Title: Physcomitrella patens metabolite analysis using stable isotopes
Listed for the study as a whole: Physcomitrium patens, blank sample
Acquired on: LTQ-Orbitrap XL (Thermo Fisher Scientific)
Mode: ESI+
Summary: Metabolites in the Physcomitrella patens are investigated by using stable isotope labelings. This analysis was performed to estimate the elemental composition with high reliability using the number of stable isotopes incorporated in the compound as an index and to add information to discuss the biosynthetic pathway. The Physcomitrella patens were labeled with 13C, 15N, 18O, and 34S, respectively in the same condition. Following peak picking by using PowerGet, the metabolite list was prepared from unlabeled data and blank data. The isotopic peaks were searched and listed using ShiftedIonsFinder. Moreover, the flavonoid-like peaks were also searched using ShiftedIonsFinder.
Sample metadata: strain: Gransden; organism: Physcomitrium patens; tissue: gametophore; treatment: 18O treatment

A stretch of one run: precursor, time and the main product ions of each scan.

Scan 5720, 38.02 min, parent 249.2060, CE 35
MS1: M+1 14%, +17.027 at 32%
231.092:52 191.004:58 175.035:60 173.009:999 117.006:115 114.900:370

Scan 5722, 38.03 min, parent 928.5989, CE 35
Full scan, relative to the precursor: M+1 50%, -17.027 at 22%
909.993:89 884.235:79 882.376:127 881.508:74 868.845:81 799.535:124 621.490:368 587.541:999 569.580:185 385.172:126

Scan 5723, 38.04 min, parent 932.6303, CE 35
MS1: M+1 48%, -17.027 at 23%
915.557:92 910.087:113 771.734:139 687.954:102 681.398:168 655.354:999 591.393:102 573.424:106 493.192:95 405.347:105

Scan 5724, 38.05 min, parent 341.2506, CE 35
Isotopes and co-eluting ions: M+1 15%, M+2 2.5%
323.203:999

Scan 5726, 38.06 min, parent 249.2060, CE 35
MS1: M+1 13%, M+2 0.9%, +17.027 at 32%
231.078:49 191.075:41 175.076:60 172.996:999 117.038:110 114.942:305 101.091:53

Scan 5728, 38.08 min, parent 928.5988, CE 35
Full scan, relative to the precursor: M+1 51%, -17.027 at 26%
910.612:227 849.479:244 747.651:200 730.904:179 621.275:525 616.407:162 607.720:251 587.527:999 395.478:147 309.357:213

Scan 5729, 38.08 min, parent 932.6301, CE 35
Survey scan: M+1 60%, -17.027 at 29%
817.590:127 771.646:126 681.453:380 675.133:78 655.509:999 620.357:75 591.530:201 573.207:161 545.573:98 313.215:134

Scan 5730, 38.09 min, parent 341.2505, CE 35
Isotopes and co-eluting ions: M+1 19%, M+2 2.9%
323.258:999 247.293:55

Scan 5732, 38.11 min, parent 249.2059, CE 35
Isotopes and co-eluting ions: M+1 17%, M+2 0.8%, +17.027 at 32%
231.059:59 174.947:58 173.003:999 117.088:86 115.034:272 100.999:68

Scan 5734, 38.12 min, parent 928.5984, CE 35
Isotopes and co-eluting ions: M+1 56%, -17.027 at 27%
910.197:154 893.572:135 823.159:109 690.205:122 621.520:234 587.425:999 569.665:431 569.051:101 484.652:110 477.189:159

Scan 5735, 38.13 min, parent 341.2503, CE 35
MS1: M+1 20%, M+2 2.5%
323.257:999 247.147:45

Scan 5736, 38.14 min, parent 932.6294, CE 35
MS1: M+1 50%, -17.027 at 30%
854.627:111 838.702:110 771.738:325 744.299:133 681.644:743 680.951:296 655.394:999 598.902:90 591.470:122 587.989:93

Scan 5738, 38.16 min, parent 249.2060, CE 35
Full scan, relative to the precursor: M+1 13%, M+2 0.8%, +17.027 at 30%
231.005:95 207.067:52 190.993:45 175.063:64 173.118:999 114.949:387

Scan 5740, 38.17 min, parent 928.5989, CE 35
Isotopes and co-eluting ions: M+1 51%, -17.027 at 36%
907.196:154 829.407:75 731.376:117 658.904:92 625.332:71 621.508:95 587.482:999 537.079:108 425.289:82 307.142:69

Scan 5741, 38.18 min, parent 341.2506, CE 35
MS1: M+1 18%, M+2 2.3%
323.264:999 247.180:40

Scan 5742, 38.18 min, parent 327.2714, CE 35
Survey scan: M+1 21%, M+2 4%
309.181:999 249.092:78 213.190:56

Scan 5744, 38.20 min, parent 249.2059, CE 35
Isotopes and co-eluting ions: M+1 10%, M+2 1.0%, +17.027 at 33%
231.049:82 175.078:69 173.070:999 114.966:391 101.064:74

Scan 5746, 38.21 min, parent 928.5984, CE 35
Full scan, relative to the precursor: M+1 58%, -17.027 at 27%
909.707:336 896.247:249 881.794:140 873.040:185 813.469:216 731.046:256 636.697:216 587.441:999 569.440:334 393.329:209

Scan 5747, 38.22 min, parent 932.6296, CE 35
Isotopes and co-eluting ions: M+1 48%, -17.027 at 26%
922.551:108 914.947:115 914.307:119 870.823:99 683.363:154 681.572:939 655.336:999 591.238:108 573.433:185 313.381:272

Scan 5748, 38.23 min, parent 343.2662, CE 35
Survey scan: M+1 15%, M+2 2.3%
325.187:999 307.214:52

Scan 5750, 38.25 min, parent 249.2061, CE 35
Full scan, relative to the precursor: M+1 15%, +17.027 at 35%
231.137:67 174.884:75 173.011:999 114.991:310 101.046:48

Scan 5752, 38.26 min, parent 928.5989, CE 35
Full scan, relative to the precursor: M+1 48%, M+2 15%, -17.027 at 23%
790.660:164 667.356:101 659.375:129 621.139:100 587.491:999 569.505:176 544.082:154 433.477:100 411.182:76 403.665:142

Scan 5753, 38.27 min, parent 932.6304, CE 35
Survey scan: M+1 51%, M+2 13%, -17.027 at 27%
913.832:62 907.038:65 683.258:72 681.315:578 655.491:999 619.911:78 591.627:81 519.595:105 492.903:122 467.229:64

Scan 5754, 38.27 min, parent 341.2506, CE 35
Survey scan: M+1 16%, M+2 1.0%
323.191:999 247.264:44

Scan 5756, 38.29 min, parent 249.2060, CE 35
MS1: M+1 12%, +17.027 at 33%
230.950:87 207.040:50 175.089:56 173.032:999 117.101:97 115.050:225

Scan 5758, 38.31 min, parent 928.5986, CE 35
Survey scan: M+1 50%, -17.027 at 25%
910.454:241 837.806:169 805.242:195 787.403:104 730.855:133 587.591:999 586.974:294 537.383:100 498.285:108 435.329:130

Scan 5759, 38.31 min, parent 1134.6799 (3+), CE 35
1806.549:295 1749.861:275 1172.542:247 1080.467:399 1023.808:512 988.540:368 931.843:351 825.604:340 797.242:999 753.487:283

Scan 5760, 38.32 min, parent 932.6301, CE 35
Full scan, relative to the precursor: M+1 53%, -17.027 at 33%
914.735:92 896.116:96 771.326:263 726.151:106 681.328:560 655.330:999 653.288:140 591.413:191 504.151:100 493.441:139

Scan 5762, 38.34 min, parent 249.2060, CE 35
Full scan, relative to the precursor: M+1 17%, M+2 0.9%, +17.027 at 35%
231.058:73 207.150:45 175.116:61 172.972:999 116.980:105 115.097:236

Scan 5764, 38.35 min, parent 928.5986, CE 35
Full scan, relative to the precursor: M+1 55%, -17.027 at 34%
910.289:78 899.462:95 813.637:126 788.960:90 750.347:159 731.373:101 703.335:120 600.656:143 587.615:999 477.381:108

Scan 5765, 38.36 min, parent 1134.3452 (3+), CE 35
1806.405:420 1650.413:362 1424.418:344 1240.372:313 1080.026:264 1023.491:300 825.574:403 797.614:347 796.919:999 753.613:353

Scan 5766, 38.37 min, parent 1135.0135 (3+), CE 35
1080.544:413 1024.769:344 1023.974:440 989.177:323 988.353:617 932.241:428 825.807:543 797.792:999 796.954:654 753.761:670

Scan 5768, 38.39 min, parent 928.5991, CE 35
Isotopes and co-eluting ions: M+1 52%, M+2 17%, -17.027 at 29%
731.378:42 587.390:999 569.448:173 335.337:42

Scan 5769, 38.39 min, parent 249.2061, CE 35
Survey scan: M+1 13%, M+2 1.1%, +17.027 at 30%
231.183:83 174.946:60 172.973:999 117.024:66 115.136:199 100.957:61

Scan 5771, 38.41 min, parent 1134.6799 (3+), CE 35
1806.547:317 1749.858:374 1240.271:308 1080.357:402 1024.280:351 988.405:437 932.062:351 825.758:686 797.194:999 753.724:424

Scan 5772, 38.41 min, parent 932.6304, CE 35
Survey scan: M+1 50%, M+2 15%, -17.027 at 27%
914.467:158 895.501:66 732.360:70 681.411:999 655.300:638 645.696:80 593.863:77 591.495:170 493.668:123 398.898:63

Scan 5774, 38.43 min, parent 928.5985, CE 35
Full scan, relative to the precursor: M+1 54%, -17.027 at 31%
731.191:52 587.406:999 569.420:147 335.198:51

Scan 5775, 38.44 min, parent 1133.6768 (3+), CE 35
1749.633:420 1240.203:420 1080.890:566 1023.842:401 988.730:731 931.591:360 825.782:772 797.772:974 797.093:999 753.693:581

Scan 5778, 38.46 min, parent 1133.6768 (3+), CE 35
1750.555:451 1081.313:551 1024.891:485 989.343:597 988.431:474 826.315:875 798.268:999 797.523:999 754.615:517 753.655:588

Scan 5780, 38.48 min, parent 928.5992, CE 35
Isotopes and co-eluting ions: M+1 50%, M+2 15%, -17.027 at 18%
731.284:55 587.410:999 569.425:166

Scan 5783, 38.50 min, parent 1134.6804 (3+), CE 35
1806.570:493 1172.562:493 1080.408:705 1023.913:999 988.214:882 931.778:497 825.919:837 797.669:733 797.051:977 753.762:660

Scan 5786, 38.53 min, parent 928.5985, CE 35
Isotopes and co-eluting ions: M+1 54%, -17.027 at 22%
731.260:74 587.388:999 569.513:167 335.274:47

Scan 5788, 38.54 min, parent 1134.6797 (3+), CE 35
1807.734:313 1806.410:400 1749.584:267 1080.474:332 1024.438:321 1023.657:368 988.329:450 931.940:416 825.858:451 797.249:999

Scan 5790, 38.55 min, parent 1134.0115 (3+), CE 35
1893.821:475 1749.584:680 1424.491:605 1115.588:541 1080.084:644 988.029:480 931.522:749 825.386:518 796.995:999 753.514:630

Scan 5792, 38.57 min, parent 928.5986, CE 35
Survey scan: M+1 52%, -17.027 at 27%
731.256:69 587.415:999 569.474:148 335.285:51

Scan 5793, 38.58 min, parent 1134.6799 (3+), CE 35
1806.537:262 1749.836:276 1650.552:265 1172.500:310 1080.273:260 1024.356:408 988.396:366 931.717:333 825.674:358 797.228:999

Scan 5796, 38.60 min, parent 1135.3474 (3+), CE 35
1808.703:398 1750.543:374 1081.472:505 1024.805:345 989.022:516 932.139:376 825.823:517 798.162:543 797.365:999 753.763:481

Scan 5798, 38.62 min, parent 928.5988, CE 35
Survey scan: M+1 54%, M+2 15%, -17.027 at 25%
731.274:57 587.432:999 569.461:158 335.337:49

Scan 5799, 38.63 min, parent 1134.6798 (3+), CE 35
1650.608:334 1424.403:303 1240.402:324 1080.436:564 1023.713:299 988.430:582 931.780:358 825.829:676 797.241:999 753.479:301

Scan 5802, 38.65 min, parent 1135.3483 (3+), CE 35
1080.816:512 1024.439:566 988.906:580 932.664:614 826.697:720 825.714:543 798.242:999 797.589:665 796.932:708 753.839:579

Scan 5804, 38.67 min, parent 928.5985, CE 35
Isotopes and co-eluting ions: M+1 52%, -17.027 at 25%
731.389:45 587.405:999 569.493:140 335.238:44

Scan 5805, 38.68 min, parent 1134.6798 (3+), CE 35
1749.641:331 1650.543:247 1240.323:246 1080.447:356 1023.932:472 988.833:330 826.228:318 825.591:261 797.226:999 753.513:353

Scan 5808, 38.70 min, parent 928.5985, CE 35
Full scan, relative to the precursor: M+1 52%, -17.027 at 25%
911.440:135 882.863:71 847.683:75 819.727:101 684.551:85 588.380:420 587.427:999 570.440:66 569.442:149 477.427:80

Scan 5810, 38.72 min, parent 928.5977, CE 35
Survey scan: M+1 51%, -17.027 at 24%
731.390:61 587.440:999 569.483:162 335.320:55

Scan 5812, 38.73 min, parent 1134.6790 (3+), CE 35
1806.524:414 1749.705:448 1080.509:536 1023.944:471 988.538:394 875.260:323 825.843:609 797.713:617 797.019:999 753.754:468

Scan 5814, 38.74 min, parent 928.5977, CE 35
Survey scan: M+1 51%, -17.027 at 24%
911.067:152 883.118:200 622.505:95 588.379:585 587.339:999 569.380:430 503.655:95 461.508:117 357.351:95 309.062:105

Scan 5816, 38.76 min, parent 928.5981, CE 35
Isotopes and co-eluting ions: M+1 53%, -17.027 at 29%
731.179:65 587.394:999 569.491:150 335.221:46

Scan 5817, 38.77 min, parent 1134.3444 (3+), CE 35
1749.724:449 1650.559:346 1240.503:356 1080.255:701 1023.824:450 988.591:373 931.761:558 825.618:671 797.082:999 753.600:490

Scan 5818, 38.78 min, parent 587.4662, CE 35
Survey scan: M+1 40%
569.422:999 517.373:59 513.520:147 503.374:101 495.380:367 489.386:153 477.437:123 475.454:93 461.415:66 335.208:53

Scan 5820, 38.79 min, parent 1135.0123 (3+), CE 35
1424.509:320 1172.966:319 1080.585:356 1024.699:396 1023.874:480 988.481:508 826.349:647 798.170:477 797.300:999 753.582:340

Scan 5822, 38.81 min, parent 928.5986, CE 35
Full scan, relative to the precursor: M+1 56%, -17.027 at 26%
731.278:68 587.489:999 569.481:182 335.203:50

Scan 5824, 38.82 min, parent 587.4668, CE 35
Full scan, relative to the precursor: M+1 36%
569.403:999 531.413:62 517.350:61 513.454:143 503.260:82 495.495:303 489.541:181 477.341:160 475.430:125 457.472:62

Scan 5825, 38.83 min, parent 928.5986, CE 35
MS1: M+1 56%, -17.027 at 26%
910.722:56 866.243:77 761.708:67 732.010:114 691.521:61 588.872:182 588.214:560 587.427:999 569.517:127 335.276:87

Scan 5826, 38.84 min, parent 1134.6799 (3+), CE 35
1807.458:242 1353.222:265 1172.806:285 1080.374:490 1023.718:246 988.717:259 988.078:276 826.389:280 797.218:999 753.700:327

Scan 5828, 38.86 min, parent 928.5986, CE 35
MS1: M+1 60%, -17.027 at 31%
731.233:64 587.419:999 569.418:175 335.337:41

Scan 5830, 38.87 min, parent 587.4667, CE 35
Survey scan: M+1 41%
569.404:999 531.436:78 513.523:143 503.305:94 495.389:336 489.398:172 477.413:102 475.405:84 463.472:60 311.333:56

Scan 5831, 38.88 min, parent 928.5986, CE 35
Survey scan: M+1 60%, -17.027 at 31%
847.439:71 814.317:80 730.970:91 588.425:409 587.499:999 570.457:204 533.534:55 532.295:66 504.556:71 433.660:67

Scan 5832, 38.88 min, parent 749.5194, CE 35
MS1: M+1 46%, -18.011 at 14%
731.381:999 713.384:262 705.478:133 653.812:120 587.526:879 493.109:149 479.389:142 435.409:124 419.508:121 301.244:120

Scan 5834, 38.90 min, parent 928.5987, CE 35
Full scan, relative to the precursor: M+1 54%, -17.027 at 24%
731.387:57 587.370:999 569.487:162 335.289:49

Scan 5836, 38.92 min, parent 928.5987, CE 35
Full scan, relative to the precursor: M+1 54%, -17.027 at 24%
911.653:132 885.031:59 883.000:62 731.966:72 588.470:404 587.395:999 570.932:82 569.530:319 562.398:64 538.829:56

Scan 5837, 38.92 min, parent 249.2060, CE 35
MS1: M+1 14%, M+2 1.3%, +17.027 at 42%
231.035:121 175.002:72 172.967:999 117.136:76 100.903:53

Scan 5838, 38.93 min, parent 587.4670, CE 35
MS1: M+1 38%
569.470:999 531.445:62 513.498:129 503.429:87 495.382:361 489.332:159 477.438:104 475.365:106 337.207:62 335.382:58

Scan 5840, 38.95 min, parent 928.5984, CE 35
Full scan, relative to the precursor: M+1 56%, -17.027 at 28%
731.392:61 587.339:999 569.452:174 335.293:45

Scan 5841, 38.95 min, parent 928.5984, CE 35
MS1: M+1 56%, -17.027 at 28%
883.099:52 784.366:64 748.395:53 744.991:65 731.118:65 714.330:69 588.408:220 587.438:999 586.814:71 569.340:73

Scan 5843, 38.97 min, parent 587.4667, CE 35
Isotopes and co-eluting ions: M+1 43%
569.528:999 551.477:54 517.434:45 513.405:111 503.449:69 495.420:281 489.383:99 477.422:110 475.328:88 335.316:62

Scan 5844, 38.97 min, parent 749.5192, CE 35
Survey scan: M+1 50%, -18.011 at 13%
731.401:831 730.682:220 695.333:169 671.487:235 639.405:127 608.424:132 587.435:999 469.270:166 407.299:151 337.120:133

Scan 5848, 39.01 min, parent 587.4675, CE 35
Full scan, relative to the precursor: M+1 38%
569.391:999 531.436:61 517.415:60 513.433:152 503.517:100 495.443:312 489.531:103 477.474:122 475.555:66 335.282:52

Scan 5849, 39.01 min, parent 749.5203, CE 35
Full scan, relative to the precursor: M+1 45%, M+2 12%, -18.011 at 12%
731.528:999 730.917:282 729.548:225 713.295:361 707.712:133 671.469:319 599.018:232 587.455:962 396.447:149 369.334:195

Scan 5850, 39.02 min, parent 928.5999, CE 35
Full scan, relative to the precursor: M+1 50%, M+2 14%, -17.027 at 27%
716.185:60 693.522:43 588.980:45 588.222:216 587.428:999 569.556:115 568.916:82

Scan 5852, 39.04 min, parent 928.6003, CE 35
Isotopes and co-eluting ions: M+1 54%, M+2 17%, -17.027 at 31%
731.423:64 587.430:999 569.404:186 335.223:40

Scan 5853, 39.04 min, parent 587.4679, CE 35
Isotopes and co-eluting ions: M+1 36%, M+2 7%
569.439:999 529.490:48 517.478:57 513.403:156 503.451:75 495.439:344 489.506:124 477.465:154 475.426:116 335.275:58

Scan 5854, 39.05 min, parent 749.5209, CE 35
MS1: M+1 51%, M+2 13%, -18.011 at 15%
731.173:999 708.085:112 702.683:247 677.546:134 672.431:109 671.282:239 653.317:160 587.530:808 497.174:123 387.215:111

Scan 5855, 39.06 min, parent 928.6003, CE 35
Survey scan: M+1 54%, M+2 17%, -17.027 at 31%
893.522:49 777.549:64 590.096:47 588.696:258 587.518:999 570.556:140 569.532:117 471.312:75 361.348:43 337.154:56

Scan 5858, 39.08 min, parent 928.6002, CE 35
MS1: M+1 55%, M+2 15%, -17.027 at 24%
731.384:70 587.402:999 569.504:186 335.286:46

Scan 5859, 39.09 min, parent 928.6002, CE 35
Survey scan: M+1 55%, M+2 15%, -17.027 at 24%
911.261:95 910.143:104 748.977:71 732.060:63 657.582:78 655.208:58 588.498:307 587.446:999 569.509:143 542.439:97

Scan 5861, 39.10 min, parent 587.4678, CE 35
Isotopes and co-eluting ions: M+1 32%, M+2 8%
569.471:999 531.336:58 517.339:71 513.485:145 503.457:70 495.369:298 489.389:138 477.409:95 475.316:83 335.317:66

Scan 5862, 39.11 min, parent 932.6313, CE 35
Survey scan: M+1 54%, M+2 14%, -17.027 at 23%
914.114:105 851.692:70 771.634:339 683.412:65 681.482:671 655.374:999 653.341:145 591.002:80

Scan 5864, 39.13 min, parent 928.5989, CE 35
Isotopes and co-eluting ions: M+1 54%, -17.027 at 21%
731.321:69 587.429:999 569.461:154 335.319:42

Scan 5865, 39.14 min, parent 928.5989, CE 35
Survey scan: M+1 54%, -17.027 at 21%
911.175:99 695.613:41 623.113:49 588.383:179 587.486:999 569.436:327 312.987:52

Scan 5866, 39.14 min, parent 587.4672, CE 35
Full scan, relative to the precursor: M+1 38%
569.528:999 531.516:50 513.534:137 503.408:81 495.458:308 489.354:138 477.435:131 475.435:91 335.199:51 241.240:48

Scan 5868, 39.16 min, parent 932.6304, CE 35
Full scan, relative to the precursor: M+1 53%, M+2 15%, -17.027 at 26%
913.852:82 771.505:101 681.250:700 655.373:999 653.505:65 591.159:217 573.431:63 519.469:125 493.470:202 405.182:53

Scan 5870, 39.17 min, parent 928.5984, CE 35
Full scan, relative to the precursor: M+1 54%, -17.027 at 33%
731.193:56 587.378:999 569.538:155 335.194:48

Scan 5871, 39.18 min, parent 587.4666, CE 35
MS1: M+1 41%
569.461:999 531.437:53 517.444:56 513.404:143 503.398:86 495.395:315 489.432:136 477.469:155 475.401:92 309.324:58

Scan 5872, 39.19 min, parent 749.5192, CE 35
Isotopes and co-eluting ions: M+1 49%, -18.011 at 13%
731.439:556 730.680:405 713.385:321 683.013:154 671.398:175 653.726:239 637.585:150 587.371:999 561.385:158 501.343:160

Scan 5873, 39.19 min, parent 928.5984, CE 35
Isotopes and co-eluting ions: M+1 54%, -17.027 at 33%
911.170:151 749.528:42 691.756:50 611.718:42 588.482:209 587.504:999 570.532:125 569.409:264 457.497:48 337.254:83

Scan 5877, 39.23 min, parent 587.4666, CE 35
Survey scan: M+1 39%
569.427:999 517.389:82 513.542:125 503.438:118 495.511:336 489.541:111 477.360:142 475.328:85 335.253:47 309.279:59

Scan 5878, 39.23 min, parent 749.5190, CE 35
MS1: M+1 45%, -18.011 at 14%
731.223:999 713.272:217 695.525:371 677.369:104 629.128:113 587.546:874 497.306:190 479.177:162 453.054:153 405.292:141

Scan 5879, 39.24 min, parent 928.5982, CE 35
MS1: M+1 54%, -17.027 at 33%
893.287:93 731.552:50 588.408:86 587.433:999 569.406:161 309.153:44

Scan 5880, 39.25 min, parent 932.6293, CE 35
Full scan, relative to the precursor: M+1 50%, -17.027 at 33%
914.480:70 771.467:129 681.499:999 655.565:818 653.412:69 591.331:83 587.983:54 584.209:45 573.477:56 519.384:103

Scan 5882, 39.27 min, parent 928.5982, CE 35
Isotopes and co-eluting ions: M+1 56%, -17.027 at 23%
731.236:60 587.436:999 569.477:166
